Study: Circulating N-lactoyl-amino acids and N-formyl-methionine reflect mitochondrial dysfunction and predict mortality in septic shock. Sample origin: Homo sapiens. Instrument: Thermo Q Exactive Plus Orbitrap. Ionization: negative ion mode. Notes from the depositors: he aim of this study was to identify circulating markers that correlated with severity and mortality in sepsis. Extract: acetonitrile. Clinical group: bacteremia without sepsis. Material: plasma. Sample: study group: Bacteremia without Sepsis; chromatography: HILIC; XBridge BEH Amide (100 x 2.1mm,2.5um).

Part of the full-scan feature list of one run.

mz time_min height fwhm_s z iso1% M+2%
175.061 4.64 3.3e4 13 - - -
132.997 4.64 3.3e4 8 - - -
76.970 4.64 3.3e4 13 - - -
103.004 4.66 7.2e5 13 - - -
141.067 4.66 5.9e5 5 1 6 -
102.056 4.66 4.9e5 7 - - -
99.007 4.66 3.7e5 18 - - -
152.048 4.66 3.6e5 7 - - -
283.030 4.66 3.6e5 6 - - -
178.072 4.66 2.2e5 6 - - -
94.981 4.66 2.1e5 8 - - -
326.125 4.66 2.0e5 8 1 20 -
202.109 4.66 1.8e5 7 - - -
154.045 4.66 1.3e5 7 - - -
159.078 4.66 1.2e5 5 - - -
198.114 4.66 1.1e5 6 - - -
172.958 4.66 1.0e5 21 - - -
145.062 4.66 1.0e5 7 - - -
100.986 4.66 9.6e4 11 - - -
282.034 4.66 9.4e4 6 - - -
283.109 4.66 7.7e4 6 - - -
321.130 4.66 6.6e4 5 - - -
217.120 4.66 6.0e4 7 - - -
162.077 4.66 5.1e4 5 - - -
173.082 4.66 4.8e4 15 - - -
187.109 4.66 4.1e4 12 - - -
193.035 4.66 4.0e4 18 - - -
196.994 4.66 3.3e4 8 - - -
154.062 4.68 1.2e5 6 - - -
158.046 4.68 6.2e4 5 - - -
325.077 4.68 5.7e4 5 - - -
225.088 4.68 3.7e4 10 - - -
543.281 4.68 3.0e4 5 - - -
154.037 4.68 2.8e4 13 - - -
336.658 4.70 8.4e4 6 - - -
226.058 4.70 7.4e4 10 - - -
107.025 4.70 2.8e4 22 - - -
204.014 4.72 4.9e5 9 - - -
266.014 4.72 1.1e5 7 - - -
286.017 4.72 8.7e4 11 - - -
173.094 4.72 3.4e4 6 - - -
213.078 4.72 2.9e4 10 - - -
181.000 4.72 2.7e4 6 - - -
142.087 4.74 2.5e5 7 - - -
624.339 4.74 2.3e5 7 1 29 -
283.079 4.74 1.8e5 6 - - -
504.132 4.74 1.3e5 7 - - -
469.056 4.74 8.8e4 9 - - -
297.146 4.74 7.8e4 6 - - -
182.058 4.74 6.7e4 9 - - -
199.098 4.74 6.1e4 6 - - -
180.060 4.74 5.9e4 12 - - -
205.119 4.74 4.3e4 16 - - -
408.132 4.74 4.2e4 5 - - -
199.072 4.74 3.7e4 13 - - -
244.006 4.74 3.4e4 9 - - -
201.113 4.74 3.1e4 5 - - -
189.077 4.74 2.7e4 6 - - -
171.041 4.76 3.0e5 8 - - -
214.102 4.76 2.2e5 7 - - -
403.122 4.76 1.4e5 7 - - -
397.116 4.76 1.0e5 17 - - -
106.044 4.76 5.9e4 7 - - -
113.024 4.78 6.2e5 12 - - -
71.014 4.78 5.2e5 5 - - -
122.000 4.78 1.9e5 9 - - -
140.023 4.78 1.4e5 13 - - -
322.065 4.78 1.3e5 7 - - -
343.187 4.78 1.3e5 6 - - -
466.205 4.78 1.1e5 5 - - -
163.040 4.78 1.1e5 8 - - -
166.003 4.78 9.8e4 8 - - -
332.080 4.78 9.8e4 11 - - -
526.130 4.78 7.3e4 6 - - -
339.056 4.78 6.0e4 9 - - -
202.049 4.78 5.7e4 8 - - -
208.062 4.78 4.6e4 9 - - -
107.051 4.78 4.5e4 6 - - -
209.067 4.78 4.0e4 9 - - -
93.035 4.78 3.9e4 5 - - -
305.039 4.78 3.3e4 6 - - -
118.005 4.78 3.1e4 20 - - -
122.036 4.78 3.1e4 41 - - -
360.130 4.80 4.3e5 6 1 17 -
592.075 4.80 4.1e5 7 1 21 -
262.070 4.80 3.4e5 8 1 14 -
385.088 4.80 3.1e5 8 1 15 -
111.031 4.80 2.4e5 12 - - -
673.193 4.80 2.3e5 7 1 22 -
112.015 4.80 2.2e5 12 - - -
365.071 4.80 1.9e5 7 - - -
238.025 4.80 1.8e5 8 - - -
217.083 4.80 1.5e5 6 - - -
403.027 4.80 1.4e5 8 - - -
277.074 4.80 1.1e5 14 - - -
608.049 4.80 9.9e4 6 - - -
590.109 4.80 9.6e4 5 - - -
148.040 4.80 7.5e4 30 - - -
797.096 4.80 7.0e4 5 - - -
383.123 4.80 6.9e4 6 - - -
166.029 4.80 6.7e4 5 - - -
280.084 4.80 5.7e4 13 - - -
135.971 4.80 5.6e4 15 - - -
138.020 4.80 5.0e4 30 - - -
132.900 4.80 4.7e4 13 - - -
119.050 4.80 4.3e4 6 - - -
181.064 4.80 3.6e4 5 - - -
278.044 4.80 3.4e4 6 - - -
215.994 4.80 3.0e4 11 - - -
264.035 4.82 3.8e5 11 1 8 -
445.012 4.82 2.8e5 7 1 12 35
267.010 4.82 1.3e5 9 - - -
297.949 4.82 1.0e5 6 - - -
165.023 4.82 7.5e4 9 - - -
379.069 4.82 7.4e4 9 - - -
321.994 4.82 7.3e4 14 - - -
258.075 4.82 5.8e4 6 - - -
443.047 4.82 5.2e4 7 - - -
255.965 4.82 5.1e4 6 - - -
117.929 4.82 4.3e4 13 - - -
200.986 4.82 4.2e4 14 - - -
261.059 4.82 4.1e4 5 - - -
263.018 4.82 3.8e4 9 - - -
166.013 4.82 3.8e4 7 - - -
153.017 4.82 3.8e4 5 - - -
88.988 4.82 3.5e4 14 - - -
143.035 4.84 3.6e5 14 - - -
182.115 4.84 2.4e5 12 - - -
74.025 4.84 2.3e5 13 - - -
181.953 4.84 1.9e5 5 - - -
339.092 4.84 1.8e5 8 - - -
145.014 4.84 1.4e5 13 - - -
404.213 4.84 9.2e4 5 - - -
365.090 4.84 8.9e4 11 - - -
346.038 4.84 8.3e4 14 - - -
135.045 4.84 6.9e4 18 - - -
215.138 4.84 6.9e4 11 - - -
208.935 4.84 6.7e4 13 - - -
276.077 4.84 3.5e4 11 - - -
361.008 4.84 3.4e4 6 - - -
296.135 4.86 3.2e5 6 - - -
136.892 4.86 3.1e5 15 - - -
98.949 4.86 2.7e5 18 - - -
326.088 4.86 2.6e5 7 1 16 -
134.028 4.86 2.3e5 7 - - -
197.808 4.86 2.1e5 14 - - -
534.050 4.86 1.9e5 5 - - -
128.029 4.86 1.4e5 7 - - -
333.057 4.86 1.3e5 6 - - -
386.988 4.86 1.0e5 6 - - -
100.946 4.86 9.5e4 14 - - -
135.895 4.86 9.5e4 15 - - -
194.026 4.86 9.2e4 12 - - -
220.971 4.86 7.6e4 9 - - -
221.951 4.86 6.1e4 5 - - -
200.969 4.86 6.1e4 5 - - -
327.065 4.86 5.0e4 12 - - -
136.007 4.86 4.9e4 7 - - -
411.032 4.86 4.6e4 6 - - -
154.948 4.86 4.4e4 6 - - -
299.968 4.86 4.0e4 7 - - -
187.991 4.86 3.8e4 8 - - -
222.968 4.86 3.6e4 7 - - -
210.932 4.86 3.6e4 9 - - -
364.093 4.86 3.5e4 8 - - -
198.075 4.88 4.3e5 7 - - -
105.019 4.88 3.5e5 7 - - -
192.030 4.88 3.0e5 9 - - -
117.069 4.88 2.4e5 7 - - -
476.025 4.88 2.4e5 6 - - -
156.053 4.88 2.3e5 12 - - -
307.047 4.88 1.8e5 6 - - -
185.994 4.88 1.3e5 9 - - -
278.981 4.88 1.3e5 9 - - -
84.046 4.88 9.4e4 7 - - -
623.022 4.88 8.8e4 5 - - -
351.147 4.88 8.3e4 5 - - -
337.095 4.88 7.3e4 13 - - -
345.002 4.88 6.5e4 5 - - -
156.064 4.88 5.3e4 7 - - -
147.043 4.88 5.2e4 8 - - -
363.074 4.88 5.0e4 11 - - -
80.965 4.88 4.9e4 8 - - -
89.053 4.88 4.4e4 24 - - -
137.892 4.88 3.8e4 13 - - -
191.108 4.90 4.6e5 7 1 12 -
275.032 4.90 4.0e5 6 - - -
326.109 4.90 3.8e5 8 1 15 -
418.001 4.90 3.7e5 6 - - -
227.961 4.90 2.9e5 6 - - -
210.039 4.90 2.1e5 8 - - -
189.041 4.90 2.0e5 7 - - -
286.978 4.90 1.9e5 6 - - -
564.997 4.90 1.5e5 5 - - -
129.032 4.90 1.5e5 6 - - -
150.017 4.90 1.4e5 8 - - -
125.004 4.90 1.4e5 12 - - -
104.036 4.90 1.3e5 7 - - -
334.095 4.90 1.1e5 8 - - -
285.095 4.90 1.1e5 7 - - -
257.078 4.90 1.1e5 5 - - -
109.041 4.90 9.1e4 51 - - -
235.098 4.90 8.3e4 8 - - -
345.098 4.90 7.9e4 6 - - -
119.976 4.90 7.2e4 6 - - -
293.043 4.90 6.5e4 6 - - -
206.049 4.90 6.5e4 5 - - -
352.122 4.90 4.2e4 5 - - -
310.115 4.90 2.8e4 5 - - -
272.063 4.90 2.8e4 7 - - -
281.068 4.92 5.7e5 6 - - -
181.966 4.92 5.6e5 8 - - -
125.007 4.92 2.5e5 13 - - -
183.963 4.92 2.2e5 8 - - -
328.963 4.92 1.2e5 6 - - -
164.000 4.92 1.2e5 7 - - -
99.020 4.92 1.2e5 95 - - -
194.906 4.92 9.5e4 11 - - -
288.014 4.92 9.3e4 8 - - -
353.007 4.92 9.1e4 5 - - -
174.077 4.92 7.6e4 8 - - -
229.083 4.92 6.8e4 5 - - -
81.953 4.92 6.1e4 6 - - -
279.060 4.92 5.6e4 5 - - -
373.044 4.92 3.3e4 15 - - -
284.268 4.92 3.0e4 6 - - -
304.071 4.94 6.9e5 15 - - -
206.010 4.94 5.1e5 11 - - -
292.140 4.94 2.6e5 12 - - -
208.985 4.94 2.2e5 8 - - -
357.111 4.94 1.7e5 5 - - -
298.160 4.94 1.6e5 13 - - -
338.110 4.94 9.4e4 7 - - -
334.082 4.94 8.8e4 7 - - -
211.098 4.94 8.8e4 11 - - -
306.067 4.94 4.7e4 7 - - -
197.940 4.94 3.3e4 6 - - -
227.202 4.94 2.8e4 6 - - -
124.003 4.96 2.8e5 9 - - -
292.072 4.96 2.2e5 6 - - -
102.056 4.98 5.9e5 7 - - -
349.125 4.98 2.3e5 9 - - -
158.119 4.98 2.0e5 6 - - -
116.973 5.00 3.9e5 7 - - -
78.986 5.00 1.9e5 5 - - -
299.089 5.00 1.7e5 5 - - -
118.970 5.00 1.5e5 6 - - -
202.109 5.00 1.2e5 6 - - -
287.161 5.00 1.0e5 5 - - -
262.130 5.00 8.3e4 5 - - -
135.040 5.00 8.0e4 5 - - -
141.011 5.00 5.4e4 8 - - -
314.119 5.02 7.7e5 9 - - -
245.043 5.02 3.9e5 19 - - -
193.018 5.02 2.7e5 13 - - -
142.051 5.02 2.6e5 9 - - -
160.062 5.02 2.1e5 9 - - -
261.029 5.02 1.7e5 7 - - -
247.041 5.02 1.3e5 18 - - -
442.193 5.02 1.2e5 6 - - -
355.146 5.02 1.1e5 9 - - -
225.077 5.02 1.1e5 5 - - -
213.114 5.02 7.9e4 6 - - -
215.015 5.02 7.2e4 5 - - -
291.103 5.04 6.0e5 9 - - -
125.024 5.04 5.4e5 7 - - -
310.091 5.04 4.9e5 8 - - -
187.072 5.04 4.2e5 6 - - -
210.075 5.04 2.7e5 6 - - -
370.182 5.04 2.6e5 9 - - -
278.062 5.04 2.0e5 5 - - -
172.098 5.04 1.9e5 9 - - -
203.067 5.04 1.6e5 6 - - -
155.083 5.04 1.2e5 6 - - -
344.134 5.04 1.0e5 13 - - -
305.074 5.04 8.8e4 13 - - -
175.072 5.06 7.1e5 7 - - -
287.052 5.06 7.1e5 7 - - -
359.177 5.06 5.1e5 7 - - -
111.020 5.06 4.8e5 7 - - -
132.067 5.06 3.7e5 6 - - -
299.136 5.06 2.5e5 6 - - -
412.210 5.06 2.2e5 6 2 45 -
178.054 5.06 2.1e5 7 - - -
296.135 5.06 1.5e5 10 - - -
84.009 5.06 1.3e5 15 - - -
185.057 5.08 5.7e5 5 - - -
219.046 5.08 5.2e5 7 - - -
364.162 5.08 4.5e5 9 1 28 -
225.055 5.08 3.4e5 9 - - -
176.039 5.08 2.9e5 7 - - -
113.020 5.08 2.5e5 7 - - -
356.102 5.08 2.1e5 5 - - -
199.098 5.08 2.0e5 7 - - -
253.081 5.08 1.5e5 5 - - -
326.146 5.08 1.5e5 8 - - -
328.107 5.08 1.3e5 7 - - -
108.030 5.08 1.2e5 16 - - -
263.012 5.08 1.2e5 6 - - -
192.034 5.08 1.1e5 21 - - -
110.025 5.08 9.9e4 24 - - -
243.062 5.08 9.5e4 9 - - -
209.067 5.08 9.2e4 9 - - -
269.088 5.10 7.5e5 14 1 24 -
404.708 5.10 6.7e5 7 2 42 -
360.131 5.10 6.6e5 9 1 19 -
394.135 5.10 5.1e5 10 - - -
366.151 5.10 4.8e5 9 - - -
129.019 5.10 4.6e5 26 - - -
180.067 5.10 4.4e5 10 - - -
272.098 5.10 4.0e5 14 - - -
543.281 5.10 3.9e5 5 - - -
185.084 5.10 3.8e5 14 - - -
491.729 5.10 3.6e5 6 2 56 -
305.023 5.10 3.1e5 10 - - -
217.019 5.10 3.0e5 15 - - -
217.021 5.10 2.8e5 15 - - -
92.031 5.10 2.1e5 6 - - -
259.013 5.10 1.8e5 12 - - -
156.067 5.10 1.2e5 15 - - -
161.009 5.10 1.1e5 15 - - -
362.122 5.10 8.7e4 5 - - -
179.072 5.10 8.4e4 7 - - -
124.040 5.10 7.2e4 13 - - -
253.057 5.12 6.4e5 15 - - -
214.928 5.12 5.5e5 10 - - -
494.739 5.12 5.1e5 6 2 47 -
312.094 5.12 3.7e5 10 - - -
220.944 5.12 3.3e5 12 - - -
325.135 5.12 3.3e5 5 - - -
237.092 5.12 3.2e5 12 - - -
318.114 5.12 2.8e5 9 - - -
86.025 5.12 2.3e5 10 - - -
264.073 5.12 1.8e5 10 - - -
216.923 5.12 1.7e5 13 - - -
246.981 5.12 1.5e5 15 - - -
215.054 5.12 1.3e5 9 - - -
114.992 5.12 9.3e4 9 - - -
175.025 5.13 6.0e5 18 - - -
196.073 5.13 5.0e5 6 - - -
342.123 5.13 4.8e5 7 - - -
319.115 5.13 4.3e5 5 - - -
215.136 5.13 4.1e5 13 - - -
185.067 5.13 3.6e5 12 - - -
348.142 5.13 2.7e5 9 - - -
221.160 5.13 2.4e5 13 - - -
92.064 5.13 2.4e5 10 - - -
133.051 5.13 1.8e5 9 - - -
76.028 5.13 1.3e5 12 - - -
118.083 5.13 1.3e5 9 - - -
122.025 5.13 1.1e5 59 - - -
214.998 5.13 9.5e4 9 - - -
159.077 5.15 5.2e5 7 - - -
139.051 5.15 4.0e5 7 - - -
120.057 5.15 3.7e5 13 - - -
94.039 5.15 3.3e5 13 - - -
171.066 5.15 2.9e5 7 - - -
163.061 5.15 2.9e5 9 - - -
202.120 5.15 2.8e5 8 - - -
278.118 5.15 2.5e5 13 - - -
227.079 5.15 2.4e5 12 - - -
71.016 5.15 2.3e5 6 - - -
104.062 5.15 2.2e5 12 - - -
153.059 5.15 1.9e5 13 - - -
91.059 5.15 1.9e5 9 - - -
567.317 5.15 1.9e5 5 - - -
183.061 5.15 1.8e5 12 - - -
327.101 5.15 1.6e5 14 - - -
162.059 5.15 1.6e5 5 - - -
433.111 5.15 1.5e5 5 - - -
546.173 5.15 1.3e5 13 - - -
193.035 5.15 1.2e5 20 - - -
159.030 5.15 1.0e5 21 - - -
505.147 5.15 8.7e4 8 - - -
137.036 5.15 7.8e4 8 - - -
104.035 5.17 7.3e5 12 - - -
97.030 5.17 7.3e5 12 - - -
316.117 5.17 7.0e5 6 - - -
73.021 5.17 6.9e5 13 - - -
244.094 5.17 6.3e5 13 - - -
378.151 5.17 6.0e5 16 - - -
135.024 5.17 5.1e5 6 - - -
231.082 5.17 4.7e5 12 - - -
102.046 5.17 4.6e5 12 - - -
134.978 5.17 4.2e5 8 - - -
261.059 5.17 3.8e5 11 - - -
364.137 5.17 3.6e5 12 - - -
117.033 5.17 3.4e5 12 - - -
81.035 5.17 2.9e5 13 - - -
135.048 5.17 2.8e5 13 - - -
70.994 5.17 2.6e5 9 - - -
135.083 5.17 2.3e5 6 - - -
120.045 5.17 2.3e5 9 - - -
110.045 5.17 2.2e5 13 - - -
370.156 5.17 2.2e5 10 - - -
91.004 5.17 2.1e5 10 - - -
267.079 5.17 1.9e5 13 - - -
236.060 5.17 1.9e5 6 - - -
118.992 5.17 1.8e5 7 - - -
107.042 5.17 1.5e5 10 - - -
